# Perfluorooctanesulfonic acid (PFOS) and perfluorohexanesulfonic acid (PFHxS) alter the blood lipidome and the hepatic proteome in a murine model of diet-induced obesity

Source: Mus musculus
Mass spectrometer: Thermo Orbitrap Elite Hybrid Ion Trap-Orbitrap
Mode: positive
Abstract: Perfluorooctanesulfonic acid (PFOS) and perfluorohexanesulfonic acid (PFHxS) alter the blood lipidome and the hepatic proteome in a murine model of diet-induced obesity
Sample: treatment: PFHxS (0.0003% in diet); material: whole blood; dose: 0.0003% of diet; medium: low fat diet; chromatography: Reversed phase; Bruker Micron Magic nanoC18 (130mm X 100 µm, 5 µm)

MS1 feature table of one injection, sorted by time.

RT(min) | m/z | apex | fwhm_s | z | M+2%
50.66 | 489.091 | 7.6e3 | 46 | - | -
50.66 | 885.588 | 7.6e3 | 38 | - | -
50.66 | 537.534 | 7.4e3 | 37 | - | -
50.66 | 744.589 | 7.3e3 | 186 | 1 | -
50.66 | 537.393 | 7.3e3 | 63 | - | -
50.66 | 587.546 | 7.3e3 | 46 | 1 | -
50.66 | 493.365 | 7.2e3 | 46 | - | -
50.66 | 653.142 | 7.2e3 | 63 | - | -
50.66 | 441.298 | 7.2e3 | 29 | - | -
50.66 | 913.191 | 7.2e3 | 58 | - | -
50.66 | 749.466 | 7.1e3 | 37 | 2 | -
50.66 | 793.489 | 6.8e3 | 37 | 2 | -
50.66 | 369.989 | 6.7e3 | 29 | - | -
50.66 | 475.039 | 6.2e3 | 37 | - | -
50.66 | 686.181 | 5.9e3 | 54 | - | -
50.66 | 419.995 | 5.8e3 | 67 | - | -
50.66 | 832.292 | 5.7e3 | 29 | - | -
50.66 | 689.157 | 5.7e3 | 62 | - | -
50.66 | 388.394 | 5.6e3 | 42 | - | -
50.66 | 815.502 | 5.5e3 | 33 | 2 | -
50.66 | 504.594 | 5.5e3 | 25 | - | -
50.66 | 367.336 | 5.5e3 | 37 | - | -
50.66 | 929.615 | 5.2e3 | 67 | - | -
50.66 | 509.503 | 5.2e3 | 33 | - | -
50.66 | 354.193 | 5.1e3 | 67 | - | -
50.66 | 816.036 | 5.1e3 | 29 | - | -
50.66 | 615.192 | 5.1e3 | 50 | - | -
50.66 | 433.046 | 5.0e3 | 37 | - | -
50.66 | 501.627 | 4.9e3 | 25 | - | -
50.66 | 551.502 | 4.8e3 | 67 | - | -
50.66 | 841.561 | 4.8e3 | 46 | - | -
50.66 | 615.138 | 4.7e3 | 50 | - | -
50.66 | 973.640 | 4.6e3 | 93 | - | -
50.66 | 811.195 | 4.6e3 | 33 | - | -
50.66 | 559.130 | 4.5e3 | 80 | - | -
50.66 | 1061.228 | 4.4e3 | 50 | - | -
50.66 | 988.210 | 4.3e3 | 75 | - | -
50.66 | 430.388 | 4.2e3 | 62 | - | -
50.66 | 698.058 | 4.1e3 | 71 | - | -
50.66 | 806.259 | 3.9e3 | 21 | - | -
50.66 | 1017.666 | 3.9e3 | 33 | - | -
50.66 | 515.412 | 3.8e3 | 42 | - | -
50.73 | 763.594 | 1.2e4 | 173 | - | -
50.73 | 1220.343 | 8.1e3 | 33 | - | -
50.73 | 754.616 | 7.3e3 | 186 | - | -
50.73 | 400.379 | 5.3e3 | 80 | - | -
50.73 | 770.605 | 4.8e3 | 175 | - | -
50.73 | 428.616 | 3.6e3 | 42 | - | -
50.73 | 689.229 | 3.3e3 | 67 | - | -
50.73 | 497.272 | 2.8e3 | 68 | - | -
50.80 | 617.153 | 1.2e4 | 55 | 1 | 40
50.80 | 771.479 | 6.9e3 | 50 | 2 | -
50.80 | 525.179 | 5.5e3 | 59 | - | -
50.80 | 384.334 | 5.4e3 | 46 | - | -
50.80 | 746.604 | 3.9e3 | 43 | - | -
50.87 | 687.440 | 6.9e3 | 59 | - | -
50.94 | 553.388 | 3.0e3 | 34 | - | -
51.08 | 353.267 | 4.2e3 | 54 | - | -
51.08 | 850.552 | 2.7e3 | 89 | - | -
51.08 | 360.065 | 2.6e3 | 33 | - | -
51.08 | 764.542 | 2.5e3 | 34 | - | -
51.08 | 511.241 | 2.3e3 | 32 | - | -
51.08 | 553.333 | 2.1e3 | 17 | - | -
51.15 | 381.297 | 6.2e3 | 122 | - | -
51.15 | 423.324 | 2.7e3 | 26 | - | -
51.30 | 421.340 | 1.8e3 | 50 | - | -
51.37 | 784.571 | 8.8e3 | 46 | - | -
51.37 | 769.555 | 1.3e3 | 72 | - | -
51.49 | 811.159 | 1.6e3 | 33 | - | -
51.49 | 812.160 | 1.4e3 | 12 | - | -
51.49 | 687.182 | 1.1e3 | 27 | - | -
51.63 | 440.206 | 2.1e3 | 85 | - | -
51.70 | 419.995 | 8.6e2 | 22 | - | -
51.78 | 382.044 | 9.6e2 | 22 | - | -
51.84 | 450.297 | 2.8e3 | 32 | - | -
51.91 | 784.572 | 9.7e3 | 39 | - | -
51.91 | 468.308 | 2.0e3 | 32 | - | -
51.91 | 411.094 | 1.8e3 | 51 | - | -
51.91 | 449.148 | 1.1e3 | 29 | - | -
51.98 | 566.321 | 1.8e3 | 81 | - | -
51.98 | 739.650 | 1.4e3 | 67 | - | -
51.98 | 605.136 | 9.9e2 | 26 | - | -
52.00 | 780.551 | 1.1e4 | 168 | - | -
52.00 | 804.550 | 8.8e3 | 165 | - | -
52.00 | 599.500 | 2.0e3 | 96 | - | -
52.00 | 840.572 | 1.4e3 | 85 | - | -
52.00 | 550.328 | 1.4e3 | 20 | - | -
52.00 | 851.555 | 1.1e3 | 37 | - | -
52.06 | 756.552 | 9.9e3 | 158 | 1 | -
52.06 | 766.571 | 1.5e3 | 71 | - | -
52.06 | 472.134 | 1.1e3 | 35 | - | -
52.06 | 435.344 | 1.0e3 | 23 | - | -
52.11 | 810.597 | 1.3e4 | 159 | 1 | -
52.11 | 752.556 | 3.0e3 | 115 | 1 | -
52.11 | 568.338 | 2.5e3 | 24 | - | -
52.11 | 622.514 | 1.3e3 | 26 | - | -
52.11 | 441.333 | 1.2e3 | 24 | - | -
52.13 | 774.565 | 2.4e3 | 161 | - | -
52.13 | 775.596 | 2.4e3 | 102 | - | -
52.13 | 437.193 | 1.5e3 | 60 | - | -
52.13 | 559.130 | 1.5e3 | 31 | - | -
52.13 | 608.987 | 1.4e3 | 60 | - | -
52.13 | 792.550 | 1.3e3 | 51 | - | -
52.13 | 452.076 | 1.2e3 | 42 | - | -
52.18 | 723.492 | 6.0e3 | 93 | - | -
52.18 | 666.482 | 2.1e3 | 102 | - | -
52.18 | 383.140 | 2.0e3 | 68 | - | -
52.18 | 740.555 | 1.7e3 | 76 | - | -
52.18 | 549.486 | 1.6e3 | 84 | - | -
52.18 | 822.562 | 1.5e3 | 115 | - | -
52.18 | 390.277 | 1.5e3 | 52 | - | -
52.18 | 885.588 | 1.1e3 | 22 | - | -
52.21 | 371.162 | 8.2e3 | 61 | - | -
52.21 | 812.540 | 3.5e3 | 161 | 1 | -
52.21 | 738.646 | 3.0e3 | 129 | - | -
52.21 | 632.568 | 2.2e3 | 109 | - | -
52.21 | 838.556 | 2.1e3 | 84 | - | -
52.21 | 785.651 | 1.9e3 | 136 | - | -
52.21 | 712.454 | 1.8e3 | 143 | - | -
52.21 | 773.588 | 1.7e3 | 59 | - | -
52.21 | 365.264 | 1.6e3 | 60 | - | -
52.21 | 747.608 | 1.5e3 | 93 | - | -
52.21 | 403.963 | 1.4e3 | 75 | - | -
52.21 | 749.509 | 1.4e3 | 43 | - | -
52.21 | 764.596 | 1.3e3 | 34 | - | -
52.25 | 393.297 | 1.3e4 | 40 | - | -
52.25 | 433.089 | 3.3e3 | 57 | - | -
52.25 | 740.521 | 2.1e3 | 140 | - | -
52.25 | 810.524 | 2.0e3 | 154 | - | -
52.25 | 816.573 | 1.7e3 | 145 | - | -
52.25 | 727.561 | 1.6e3 | 93 | - | -
52.25 | 497.342 | 1.6e3 | 102 | - | -
52.25 | 369.336 | 1.4e3 | 48 | - | -
52.25 | 816.636 | 1.0e3 | 19 | - | -
52.27 | 732.553 | 1.1e4 | 186 | - | -
52.27 | 806.567 | 7.2e3 | 182 | - | -
52.27 | 804.261 | 4.1e3 | 38 | - | -
52.27 | 629.549 | 2.8e3 | 98 | - | -
52.27 | 856.567 | 2.2e3 | 176 | 1 | -
52.27 | 675.542 | 2.0e3 | 128 | - | -
52.27 | 625.517 | 1.5e3 | 51 | - | -
52.27 | 924.659 | 1.3e3 | 22 | - | -
52.27 | 620.390 | 9.6e2 | 16 | - | -
52.29 | 627.533 | 3.0e3 | 110 | 1 | -
52.29 | 854.551 | 2.6e3 | 148 | - | -
52.29 | 833.571 | 2.1e3 | 157 | - | -
52.29 | 789.545 | 1.8e3 | 152 | - | -
52.29 | 818.256 | 1.7e3 | 39 | - | -
52.29 | 817.256 | 1.7e3 | 64 | - | -
52.29 | 485.113 | 1.3e3 | 65 | - | -
52.29 | 890.573 | 1.3e3 | 127 | - | -
52.29 | 654.552 | 1.2e3 | 13 | - | -
52.33 | 785.587 | 1.0e4 | 186 | - | -
52.33 | 495.128 | 8.0e3 | 93 | 1 | -
52.33 | 364.261 | 7.8e3 | 73 | - | -
52.33 | 781.554 | 6.1e3 | 110 | - | -
52.33 | 790.557 | 4.1e3 | 138 | 1 | -
52.33 | 724.496 | 2.7e3 | 89 | - | -
52.33 | 828.535 | 2.3e3 | 127 | - | -
52.33 | 791.246 | 2.0e3 | 102 | - | -
52.33 | 771.608 | 1.8e3 | 106 | 1 | -
52.33 | 775.567 | 1.3e3 | 35 | - | -
52.36 | 385.178 | 4.9e3 | 81 | - | -
52.36 | 631.564 | 4.0e3 | 103 | - | -
52.36 | 772.585 | 2.9e3 | 153 | - | -
52.36 | 805.262 | 2.6e3 | 43 | - | -
52.36 | 522.355 | 2.5e3 | 96 | - | -
52.36 | 806.260 | 2.3e3 | 38 | - | -
52.36 | 608.354 | 2.1e3 | 56 | - | -
52.36 | 796.581 | 2.1e3 | 119 | - | -
52.36 | 650.437 | 1.9e3 | 118 | - | -
52.36 | 372.166 | 1.5e3 | 58 | - | -
52.36 | 748.585 | 1.3e3 | 60 | - | -
52.36 | 591.533 | 1.3e3 | 76 | - | -
52.36 | 365.320 | 1.3e3 | 39 | - | -
52.36 | 495.380 | 1.1e3 | 15 | - | -
52.36 | 365.105 | 1.1e3 | 26 | - | -
52.42 | 357.146 | 9.0e3 | 65 | 1 | -
52.42 | 733.556 | 4.6e3 | 182 | - | -
52.42 | 788.542 | 4.1e3 | 134 | - | -
52.42 | 814.557 | 3.9e3 | 180 | 1 | -
52.42 | 706.536 | 3.4e3 | 165 | - | -
52.42 | 796.546 | 3.3e3 | 138 | 1 | -
52.42 | 754.536 | 3.0e3 | 134 | - | -
52.42 | 811.666 | 2.0e3 | 148 | - | -
52.42 | 918.539 | 1.9e3 | 130 | - | -
52.42 | 803.241 | 1.6e3 | 51 | - | -
52.42 | 453.170 | 1.6e3 | 95 | - | -
52.42 | 525.373 | 1.5e3 | 76 | - | -
52.42 | 819.255 | 1.4e3 | 30 | - | -
52.42 | 968.685 | 1.3e3 | 22 | - | -
52.42 | 729.590 | 1.1e3 | 35 | - | -
52.42 | 830.515 | 1.1e3 | 29 | - | -
52.49 | 776.579 | 3.6e3 | 118 | - | -
52.49 | 820.546 | 2.3e3 | 129 | - | -
52.49 | 651.533 | 2.0e3 | 105 | - | -
52.49 | 504.305 | 2.0e3 | 43 | - | -
52.49 | 824.576 | 1.7e3 | 76 | - | -
52.49 | 874.578 | 1.6e3 | 142 | - | -
52.49 | 792.243 | 1.6e3 | 27 | - | -
